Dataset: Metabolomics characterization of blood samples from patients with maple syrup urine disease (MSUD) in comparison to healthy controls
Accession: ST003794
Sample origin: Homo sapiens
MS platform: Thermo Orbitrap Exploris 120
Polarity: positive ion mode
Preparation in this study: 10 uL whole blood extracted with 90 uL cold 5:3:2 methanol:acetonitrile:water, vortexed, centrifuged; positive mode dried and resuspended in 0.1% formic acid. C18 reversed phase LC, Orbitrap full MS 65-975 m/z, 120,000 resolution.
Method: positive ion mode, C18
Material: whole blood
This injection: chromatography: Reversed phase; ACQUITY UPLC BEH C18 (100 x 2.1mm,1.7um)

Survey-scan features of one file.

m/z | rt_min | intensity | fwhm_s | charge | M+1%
88.0761 | 4.04 | 6.8e6 | 5 | - | -
74.0327 | 4.04 | 2.7e6 | 13 | - | -
170.1173 | 4.04 | 1.2e6 | 3 | - | -
302.2066 | 4.04 | 1.1e6 | 3 | - | -
188.1278 | 4.04 | 9.4e5 | 3 | - | -
736.1625 | 4.04 | 9.2e5 | 6 | - | -
593.7043 | 4.05 | 2.0e6 | 19 | - | -
100.0246 | 4.07 | 1.1e7 | 4 | - | -
145.0344 | 4.07 | 1.9e6 | 179 | - | -
94.0653 | 4.07 | 9.2e5 | 3 | - | -
742.6300 | 4.07 | 8.9e5 | 19 | - | -
594.3060 | 4.08 | 2.0e6 | 8 | - | -
495.0885 | 4.08 | 1.4e6 | 7 | - | -
289.1571 | 4.09 | 2.0e6 | 4 | 1 | 24
95.0442 | 4.09 | 1.0e7 | 13 | - | -
593.9049 | 4.09 | 3.5e6 | 10 | - | -
279.1695 | 4.09 | 1.8e6 | 5 | 1 | 19
103.1120 | 4.10 | 8.7e6 | 13 | - | -
88.0761 | 4.10 | 6.7e6 | 8 | - | -
177.0907 | 4.10 | 1.5e6 | 179 | - | -
538.3072 | 4.10 | 1.2e6 | 3 | - | -
741.8789 | 4.10 | 9.5e5 | 9 | - | -
475.3244 | 4.11 | 1.2e7 | 4 | 1 | 28
238.1596 | 4.11 | 5.6e6 | 4 | 2 | 35
511.2883 | 4.11 | 4.0e6 | 3 | 1 | 32
498.4001 | 4.11 | 3.2e6 | 5 | 1 | 32
82.0142 | 4.12 | 1.0e7 | 12 | - | -
435.3317 | 4.12 | 1.9e6 | 4 | 1 | 30
470.3689 | 4.12 | 1.6e6 | 5 | 1 | 32
114.0735 | 4.12 | 9.4e6 | 8 | 1 | 5
491.2981 | 4.12 | 1.7e6 | 4 | - | -
495.4224 | 4.12 | 9.2e5 | 5 | - | -
132.1018 | 4.15 | 8.2e6 | 6 | - | -
504.0498 | 4.15 | 8.1e5 | 5 | - | -
74.0327 | 4.16 | 2.7e6 | 9 | - | -
84.0960 | 4.16 | 1.9e6 | 5 | - | -
94.0653 | 4.16 | 9.6e5 | 3 | - | -
102.0916 | 4.16 | 1.1e7 | 5 | - | -
83.0860 | 4.16 | 5.8e6 | 16 | - | -
325.2213 | 4.17 | 1.0e6 | 7 | - | -
347.2031 | 4.18 | 2.0e6 | 9 | - | -
357.2347 | 4.18 | 9.1e5 | 3 | - | -
348.7215 | 4.18 | 8.7e5 | 3 | - | -
153.0393 | 4.19 | 8.9e5 | 12 | - | -
828.5905 | 4.20 | 8.2e5 | 7 | - | -
83.5363 | 4.20 | 1.2e7 | 28 | - | -
91.0451 | 4.20 | 1.8e6 | 46 | - | -
389.5336 | 4.20 | 1.0e6 | 2 | 3 | 60
572.8128 | 4.21 | 2.4e6 | 3 | 2 | 86
678.9230 | 4.21 | 1.1e6 | 15 | - | -
323.2167 | 4.22 | 8.6e5 | 3 | - | -
360.2119 | 4.23 | 3.0e6 | 3 | 1 | 21
201.1230 | 4.23 | 1.2e6 | 3 | - | -
74.0329 | 4.24 | 2.7e6 | 8 | - | -
770.7325 | 4.24 | 9.4e5 | 5 | - | -
114.0735 | 4.26 | 9.7e6 | 4 | 1 | 6
84.0667 | 4.26 | 2.1e6 | 5 | - | -
710.0769 | 4.26 | 1.1e6 | 5 | - | -
379.2475 | 4.27 | 1.1e6 | 2 | - | -
170.0365 | 4.27 | 8.3e5 | 3 | - | -
594.4335 | 4.28 | 9.1e5 | 7 | - | -
370.7345 | 4.28 | 8.6e5 | 3 | - | -
103.1120 | 4.29 | 8.1e6 | 8 | - | -
84.0782 | 4.29 | 1.9e6 | 3 | - | -
94.0653 | 4.29 | 1.1e6 | 5 | - | -
679.2086 | 4.30 | 1.1e6 | 3 | - | -
565.9240 | 4.30 | 9.8e5 | 8 | - | -
102.0916 | 4.30 | 1.2e7 | 6 | - | -
114.0735 | 4.30 | 8.8e6 | 4 | - | -
679.3511 | 4.30 | 1.1e6 | 15 | - | -
74.0327 | 4.31 | 2.7e6 | 6 | - | -
186.1121 | 4.31 | 1.4e6 | 4 | - | -
709.9338 | 4.31 | 1.1e6 | 8 | - | -
777.8819 | 4.31 | 8.8e5 | 5 | - | -
679.0655 | 4.33 | 1.1e6 | 8 | - | -
828.2554 | 4.33 | 1.1e6 | 19 | - | -
82.0142 | 4.34 | 1.0e7 | 9 | - | -
710.2196 | 4.34 | 8.2e5 | 4 | - | -
102.0916 | 4.34 | 1.1e7 | 3 | - | -
204.1224 | 4.36 | 1.9e6 | 4 | - | -
401.2607 | 4.36 | 1.5e6 | 3 | - | -
392.7474 | 4.36 | 1.1e6 | 2 | - | -
828.4226 | 4.37 | 1.1e6 | 7 | - | -
103.5608 | 4.38 | 1.2e7 | 56 | - | -
114.0735 | 4.38 | 8.8e6 | 2 | - | -
304.2111 | 4.38 | 1.8e6 | 4 | - | -
771.0662 | 4.38 | 1.3e6 | 4 | - | -
103.1120 | 4.39 | 8.6e6 | 4 | - | -
88.0761 | 4.39 | 6.1e6 | 12 | - | -
249.1843 | 4.39 | 2.0e6 | 306 | - | -
828.0893 | 4.39 | 1.2e6 | 9 | 2 | 75
709.7909 | 4.39 | 1.0e6 | 8 | - | -
827.9220 | 4.40 | 1.5e6 | 6 | - | -
82.0142 | 4.41 | 1.1e7 | 2 | - | -
280.2628 | 4.41 | 2.7e6 | 60 | 1 | 20
74.0331 | 4.41 | 2.7e6 | 7 | - | -
276.1258 | 4.41 | 1.7e6 | 4 | - | -
102.0916 | 4.42 | 1.3e7 | 4 | - | -
103.1120 | 4.42 | 8.1e6 | 3 | - | -
566.0487 | 4.42 | 1.2e6 | 6 | - | -
94.0653 | 4.42 | 1.2e6 | 8 | - | -
82.0142 | 4.43 | 1.2e7 | 3 | - | -
256.2629 | 4.43 | 1.6e6 | 41 | - | -
791.9084 | 4.43 | 1.2e6 | 7 | 2 | 71
770.7317 | 4.43 | 8.4e5 | 8 | - | -
770.8989 | 4.44 | 9.9e5 | 2 | - | -
74.0330 | 4.45 | 3.1e6 | 5 | - | -
84.0842 | 4.45 | 1.8e6 | 5 | - | -
423.2735 | 4.45 | 1.4e6 | 2 | - | -
360.2118 | 4.45 | 1.6e6 | 4 | - | -
540.4856 | 4.45 | 9.9e5 | 4 | - | -
677.7808 | 4.45 | 8.7e5 | 2 | - | -
130.0167 | 4.46 | 4.7e6 | 24 | - | -
94.0654 | 4.46 | 1.2e6 | 7 | - | -
224.0735 | 4.46 | 9.2e5 | 5 | - | -
790.4082 | 4.46 | 7.9e5 | 18 | - | -
88.0761 | 4.47 | 6.7e6 | 6 | 1 | 5
792.0764 | 4.47 | 1.5e6 | 6 | - | -
88.1125 | 4.48 | 8.0e6 | 39 | - | -
745.7121 | 4.48 | 1.9e6 | 4 | 3 | 101
646.7690 | 4.48 | 1.1e6 | 10 | - | -
103.1120 | 4.48 | 8.0e6 | 7 | - | -
74.0329 | 4.48 | 3.1e6 | 3 | - | -
753.3712 | 4.48 | 9.9e5 | 4 | - | -
790.5753 | 4.48 | 8.4e5 | 18 | - | -
102.0916 | 4.49 | 1.1e7 | 2 | - | -
125.9862 | 4.49 | 2.3e6 | 173 | - | -
621.3162 | 4.49 | 8.5e5 | 4 | - | -
100.0246 | 4.50 | 1.2e7 | 24 | - | -
540.2847 | 4.50 | 9.7e5 | 4 | - | -
677.4922 | 4.50 | 9.2e5 | 7 | - | -
82.5236 | 4.50 | 8.4e5 | 10 | - | -
592.9327 | 4.51 | 1.2e6 | 8 | - | -
677.6372 | 4.51 | 1.2e6 | 11 | - | -
754.0621 | 4.51 | 1.1e6 | 9 | - | -
84.0667 | 4.52 | 2.2e6 | 6 | - | -
677.3500 | 4.52 | 1.6e6 | 6 | - | -
445.2867 | 4.52 | 1.1e6 | 3 | - | -
186.1486 | 4.52 | 2.3e6 | 3 | - | -
74.0328 | 4.53 | 3.6e6 | 3 | - | -
790.2413 | 4.53 | 2.3e6 | 2 | - | -
754.3965 | 4.53 | 1.2e6 | 6 | - | -
125.0379 | 4.54 | 4.1e6 | 42 | - | -
88.1125 | 4.55 | 7.9e6 | 3 | - | -
74.0332 | 4.55 | 3.0e6 | 5 | - | -
91.0577 | 4.55 | 2.4e6 | 29 | - | -
238.1068 | 4.55 | 1.8e6 | 4 | - | -
565.7973 | 4.55 | 8.4e5 | 17 | - | -
566.4261 | 4.56 | 2.2e6 | 4 | 1 | 29
280.1617 | 4.56 | 9.7e5 | 76 | - | -
790.0739 | 4.56 | 9.5e5 | 19 | - | -
102.0916 | 4.57 | 1.2e7 | 4 | - | -
646.6251 | 4.57 | 1.1e6 | 5 | - | -
566.0487 | 4.57 | 9.8e5 | 3 | - | -
792.2425 | 4.58 | 1.3e6 | 12 | - | -
114.0735 | 4.59 | 9.2e6 | 14 | - | -
94.0653 | 4.59 | 1.1e6 | 4 | - | -
712.4084 | 4.59 | 9.9e5 | 7 | - | -
467.2998 | 4.59 | 1.4e6 | 2 | - | -
83.0860 | 4.60 | 5.7e6 | 19 | - | -
84.0951 | 4.60 | 2.5e6 | 7 | - | -
104.0625 | 4.60 | 1.4e6 | 16 | - | -
439.7156 | 4.62 | 1.8e6 | 3 | 2 | 47
754.5629 | 4.62 | 8.1e5 | 5 | - | -
84.0953 | 4.64 | 1.9e6 | 4 | - | -
710.0764 | 4.65 | 9.5e5 | 7 | - | -
111.0393 | 4.65 | 7.9e5 | 18 | - | -
309.1259 | 4.66 | 8.4e6 | 4 | 1 | 19
74.0328 | 4.66 | 3.3e6 | 6 | - | -
489.3128 | 4.66 | 1.3e6 | 2 | - | -
190.1008 | 4.66 | 8.1e5 | 6 | - | -
677.4940 | 4.66 | 1.3e6 | 4 | - | -
638.7274 | 4.67 | 1.0e6 | 11 | - | -
565.9232 | 4.68 | 1.3e6 | 7 | - | -
729.8777 | 4.69 | 1.1e6 | 2 | - | -
600.3052 | 4.69 | 8.4e5 | 5 | - | -
353.1156 | 4.70 | 3.3e6 | 7 | 1 | 18
94.5458 | 4.71 | 1.1e7 | 54 | - | -
103.1120 | 4.71 | 8.4e6 | 11 | - | -
114.0735 | 4.71 | 8.2e6 | 3 | - | -
339.2368 | 4.71 | 4.3e6 | 22 | - | -
730.1282 | 4.71 | 1.0e6 | 5 | - | -
394.1959 | 4.71 | 7.9e5 | 3 | - | -
282.2784 | 4.72 | 1.1e7 | 53 | 1 | 22
511.3258 | 4.72 | 1.1e6 | 3 | - | -
377.1924 | 4.72 | 8.9e5 | 12 | - | -
730.3773 | 4.73 | 9.7e5 | 2 | - | -
828.2558 | 4.73 | 9.2e5 | 3 | - | -
566.0486 | 4.73 | 8.3e5 | 8 | - | -
84.0669 | 4.73 | 2.4e6 | 12 | - | -
104.0626 | 4.73 | 1.1e6 | 7 | - | -
100.0246 | 4.74 | 1.2e7 | 7 | - | -
91.0577 | 4.74 | 2.2e6 | 52 | - | -
542.2885 | 4.74 | 1.2e6 | 20 | - | -
593.0577 | 4.74 | 7.8e5 | 5 | - | -
132.1018 | 4.75 | 8.1e6 | 35 | - | -
104.0610 | 4.75 | 2.0e6 | 7 | - | -
88.1125 | 4.76 | 9.2e6 | 15 | - | -
83.0860 | 4.76 | 6.0e6 | 22 | - | -
356.2633 | 4.76 | 5.3e6 | 18 | - | -
361.2186 | 4.76 | 5.1e6 | 17 | 1 | 19
84.0950 | 4.76 | 2.4e6 | 7 | - | -
754.3943 | 4.76 | 1.1e6 | 6 | - | -
291.1599 | 4.76 | 1.0e6 | 4 | - | -
827.9217 | 4.76 | 9.1e5 | 6 | - | -
340.2402 | 4.76 | 9.1e5 | 10 | - | -
559.3435 | 4.77 | 1.9e6 | 3 | 1 | 36
533.3395 | 4.77 | 1.2e6 | 2 | - | -
204.1049 | 4.78 | 6.2e6 | 5 | 1 | 11
790.2412 | 4.78 | 1.0e6 | 8 | - | -
357.2667 | 4.79 | 1.1e6 | 10 | - | -
181.1068 | 4.79 | 8.4e5 | 10 | - | -
114.0735 | 4.80 | 9.1e6 | 8 | - | -
82.5237 | 4.80 | 9.3e5 | 14 | - | -
677.6372 | 4.80 | 8.6e5 | 6 | - | -
88.0761 | 4.81 | 6.1e6 | 8 | - | -
555.3520 | 4.81 | 1.2e6 | 4 | 2 | 52
74.0327 | 4.83 | 4.1e6 | 22 | - | -
163.1326 | 4.83 | 2.6e6 | 6 | - | -
185.1144 | 4.83 | 1.7e6 | 5 | - | -
565.9225 | 4.84 | 9.3e5 | 7 | - | -
100.0246 | 4.84 | 1.2e7 | 6 | - | -
84.0669 | 4.84 | 2.6e6 | 9 | - | -
132.1018 | 4.85 | 7.9e6 | 15 | - | -
303.1727 | 4.85 | 5.3e6 | 3 | - | -
88.1125 | 4.87 | 9.9e6 | 8 | - | -
118.0350 | 4.87 | 1.5e6 | 145 | - | -
577.3651 | 4.87 | 8.1e5 | 3 | - | -
82.5510 | 4.89 | 8.5e5 | 24 | - | -
125.1121 | 4.90 | 2.2e6 | 58 | - | -
103.1120 | 4.91 | 8.3e6 | 22 | - | -
100.0760 | 4.91 | 1.7e6 | 179 | - | -
383.2626 | 4.91 | 1.0e6 | 9 | - | -
599.3782 | 4.91 | 8.9e5 | 2 | - | -
405.2447 | 4.92 | 1.5e6 | 6 | - | -
153.0393 | 4.92 | 1.3e6 | 42 | - | -
114.0734 | 4.93 | 9.5e6 | 9 | - | -
266.1953 | 4.93 | 1.9e6 | 3 | - | -
84.0961 | 4.94 | 1.9e6 | 3 | - | -
333.2008 | 4.94 | 1.8e6 | 3 | - | -
355.0616 | 4.98 | 1.3e6 | 4 | - | -
82.0142 | 5.02 | 1.3e7 | 34 | - | -
449.6223 | 5.02 | 1.2e6 | 2 | - | -
100.0246 | 5.02 | 1.3e7 | 27 | - | -
71.0296 | 5.03 | 2.9e6 | 106 | - | -
102.0916 | 5.04 | 1.4e7 | 3 | - | -
74.0328 | 5.04 | 3.8e6 | 5 | - | -
104.0609 | 5.05 | 2.3e6 | 12 | - | -
585.2517 | 5.05 | 1.2e6 | 3 | 2 | 60
291.2421 | 5.05 | 9.0e5 | 2 | - | -
102.0916 | 5.06 | 1.2e7 | 5 | - | -
114.0734 | 5.06 | 8.7e6 | 5 | 1 | 5
88.0761 | 5.10 | 6.3e6 | 22 | - | -
143.1065 | 5.12 | 8.9e5 | 7 | - | -
74.0328 | 5.12 | 3.9e6 | 7 | - | -
85.1016 | 5.12 | 2.7e6 | 80 | - | -
84.0962 | 5.12 | 1.7e6 | 3 | - | -
102.0916 | 5.13 | 1.2e7 | 3 | - | -
84.0667 | 5.13 | 2.5e6 | 8 | - | -
94.0283 | 5.13 | 9.6e5 | 10 | - | -
102.0341 | 5.14 | 2.3e6 | 40 | - | -
94.0418 | 5.14 | 9.1e5 | 16 | - | -
84.0869 | 5.16 | 8.7e5 | 11 | - | -
522.9994 | 5.18 | 1.2e6 | 3 | - | -
88.1124 | 5.19 | 1.2e7 | 28 | - | -
323.2164 | 5.19 | 2.7e6 | 3 | - | -
242.0571 | 5.19 | 1.7e6 | 3 | - | -
537.6748 | 5.19 | 1.2e6 | 2 | 3 | 70
104.1153 | 5.19 | 8.1e5 | 85 | - | -
102.0916 | 5.20 | 1.2e7 | 3 | - | -
103.0545 | 5.20 | 8.8e5 | 3 | - | -
151.0279 | 5.21 | 1.1e6 | 7 | - | -
83.0477 | 5.21 | 9.3e5 | 42 | - | -
170.0569 | 5.22 | 8.5e5 | 7 | - | -
104.0610 | 5.23 | 2.5e6 | 6 | - | -
333.2007 | 5.23 | 1.2e6 | 2 | - | -
238.0890 | 5.24 | 5.0e6 | 4 | 1 | 12
84.0947 | 5.25 | 2.3e6 | 2 | - | -
83.0689 | 5.25 | 1.6e6 | 173 | - | -
114.0735 | 5.26 | 8.5e6 | 37 | - | -
74.0328 | 5.26 | 4.3e6 | 8 | - | -
159.0168 | 5.26 | 2.5e6 | 80 | - | -
171.1489 | 5.26 | 7.9e6 | 6 | 1 | 10
152.0321 | 5.26 | 1.1e6 | 11 | - | -
94.0489 | 5.27 | 1.1e6 | 3 | - | -
170.0744 | 5.27 | 9.0e5 | 21 | - | -
189.0776 | 5.29 | 8.2e5 | 12 | - | -
111.0204 | 5.29 | 8.0e5 | 9 | - | -
279.1584 | 5.30 | 4.3e6 | 310 | - | -
82.5236 | 5.30 | 9.8e5 | 20 | - | -
74.0969 | 5.30 | 9.3e5 | 46 | - | -
252.1076 | 5.31 | 9.0e5 | 3 | - | -
149.0476 | 5.34 | 1.5e6 | 145 | - | -
84.0380 | 5.34 | 1.5e6 | 28 | - | -
100.0246 | 5.35 | 1.2e7 | 2 | - | -
397.2785 | 5.35 | 6.4e6 | 13 | - | -
130.0167 | 5.35 | 5.1e6 | 66 | - | -
102.5530 | 5.35 | 2.2e6 | 44 | - | -
117.0397 | 5.35 | 2.0e6 | 77 | - | -
119.9877 | 5.35 | 1.3e6 | 38 | - | -
94.0654 | 5.35 | 1.2e6 | 11 | - | -
301.1402 | 5.35 | 1.0e6 | 59 | - | -
219.1739 | 5.35 | 8.6e5 | 18 | - | -
262.2371 | 5.36 | 1.2e7 | 3 | 1 | 13
420.2637 | 5.36 | 2.5e6 | 10 | - | -
435.2342 | 5.36 | 2.1e6 | 11 | 1 | 21
170.0627 | 5.36 | 2.1e6 | 7 | - | -
442.3359 | 5.36 | 8.4e5 | 3 | - | -
92.0432 | 5.37 | 9.0e5 | 5 | - | -
113.0762 | 5.37 | 7.9e5 | 16 | - | -
210.1278 | 5.37 | 1.5e6 | 6 | - | -
92.5415 | 5.37 | 1.2e6 | 16 | - | -
207.1074 | 5.37 | 1.2e6 | 33 | - | -
113.1074 | 5.37 | 8.9e5 | 29 | - | -
200.1641 | 5.37 | 8.4e5 | 3 | - | -
419.2603 | 5.38 | 9.4e6 | 11 | - | -
153.0391 | 5.38 | 1.7e6 | 26 | - | -
398.2821 | 5.38 | 1.5e6 | 11 | - | -
209.0805 | 5.38 | 8.8e5 | 24 | - | -
174.1850 | 5.39 | 1.2e6 | 4 | - | -
263.0274 | 5.39 | 8.6e5 | 42 | - | -
83.0859 | 5.41 | 6.2e6 | 22 | 1 | 10
130.0737 | 5.41 | 8.9e5 | 33 | - | -
122.0965 | 5.41 | 9.2e5 | 14 | - | -
151.0006 | 5.42 | 8.8e5 | 9 | - | -
104.0609 | 5.43 | 2.9e6 | 3 | - | -
84.0664 | 5.43 | 2.6e6 | 7 | - | -
306.2630 | 5.43 | 2.0e6 | 3 | - | -
233.9676 | 5.43 | 1.0e6 | 28 | - | -
167.0125 | 5.44 | 2.0e6 | 138 | - | -
113.0598 | 5.44 | 1.2e6 | 39 | - | -
170.0574 | 5.44 | 9.0e5 | 12 | - | -
88.1125 | 5.45 | 1.2e7 | 5 | - | -
317.1884 | 5.45 | 8.4e6 | 3 | 1 | 17
74.0327 | 5.45 | 4.8e6 | 15 | - | -
129.0226 | 5.45 | 1.5e6 | 72 | - | -
89.5453 | 5.45 | 1.0e6 | 13 | - | -
89.5071 | 5.45 | 9.5e5 | 12 | - | -
329.0042 | 5.45 | 8.9e5 | 18 | - | -
173.0781 | 5.45 | 8.8e5 | 4 | - | -
172.9561 | 5.45 | 8.0e5 | 29 | - | -
92.0529 | 5.46 | 2.0e6 | 37 | - | -
186.0435 | 5.46 | 1.5e6 | 132 | - | -
148.0507 | 5.46 | 1.3e6 | 110 | - | -
180.0449 | 5.46 | 1.3e6 | 43 | - | -
463.2862 | 5.46 | 8.9e5 | 8 | - | -
94.0652 | 5.48 | 1.2e6 | 2 | - | -
261.0299 | 5.48 | 2.7e6 | 57 | - | -
91.0451 | 5.48 | 2.7e6 | 90 | - | -
170.0241 | 5.48 | 8.6e5 | 21 | - | -
81.0533 | 5.51 | 2.3e6 | 216 | - | -
94.0418 | 5.51 | 1.1e6 | 11 | - | -
251.0010 | 5.51 | 1.0e6 | 29 | - | -
188.0711 | 5.51 | 8.1e5 | 10 | - | -
160.5505 | 5.51 | 7.9e5 | 9 | - | -
275.1188 | 5.52 | 2.5e6 | 6 | - | -
88.1125 | 5.53 | 1.3e7 | 5 | - | -
111.5495 | 5.53 | 8.9e5 | 25 | - | -
102.0916 | 5.54 | 1.3e7 | 8 | - | -
117.9905 | 5.54 | 2.6e6 | 104 | - | -
119.0554 | 5.54 | 2.1e6 | 28 | - | -
231.9703 | 5.54 | 1.7e6 | 39 | - | -
150.1123 | 5.54 | 1.3e6 | 54 | - | -
84.0841 | 5.55 | 2.7e6 | 15 | - | -
94.0651 | 5.55 | 1.2e6 | 4 | - | -
249.1549 | 5.55 | 1.1e6 | 22 | - | -
130.0405 | 5.55 | 9.3e5 | 34 | - | -
134.0711 | 5.56 | 9.4e5 | 34 | - | -
143.0719 | 5.57 | 3.6e6 | 67 | - | -
131.0372 | 5.57 | 1.1e6 | 57 | - | -
294.0492 | 5.57 | 9.2e5 | 29 | - | -
171.0661 | 5.58 | 1.3e7 | 97 | 1 | 16
147.0500 | 5.58 | 8.5e6 | 178 | - | -
129.0395 | 5.58 | 5.1e6 | 94 | - | -
74.0328 | 5.58 | 4.6e6 | 6 | - | -
161.0140 | 5.58 | 1.3e6 | 57 | - | -
158.0660 | 5.58 | 8.9e5 | 52 | - | -
108.0809 | 5.58 | 8.7e5 | 65 | - | -
203.1294 | 5.58 | 8.5e5 | 13 | - | -
190.1009 | 5.58 | 8.0e5 | 5 | - | -
188.0765 | 5.58 | 5.8e6 | 83 | - | -
91.5427 | 5.58 | 5.3e6 | 83 | - | -
264.9895 | 5.58 | 9.6e5 | 15 | - | -
179.1126 | 5.58 | 9.2e5 | 13 | - | -
398.2044 | 5.58 | 8.2e5 | 25 | - | -
170.0249 | 5.58 | 8.1e5 | 6 | - | -
116.1435 | 5.59 | 3.7e6 | 57 | - | -
882.8901 | 5.59 | 1.0e6 | 3 | 1 | 54
416.1702 | 5.59 | 7.9e5 | 3 | - | -
612.2662 | 5.60 | 8.9e6 | 3 | 2 | 73
115.0115 | 5.60 | 1.6e6 | 52 | - | -
596.2519 | 5.60 | 1.4e6 | 3 | - | -
161.0378 | 5.60 | 7.9e5 | 30 | - | -
83.0392 | 5.61 | 7.5e6 | 95 | - | -
94.0417 | 5.61 | 1.3e6 | 2 | - | -
596.9206 | 5.61 | 1.2e6 | 2 | - | -
100.0246 | 5.62 | 1.3e7 | 9 | - | -
74.5310 | 5.62 | 5.6e6 | 58 | - | -
84.0783 | 5.62 | 2.4e6 | 19 | - | -
623.2513 | 5.62 | 2.2e6 | 3 | 2 | 80
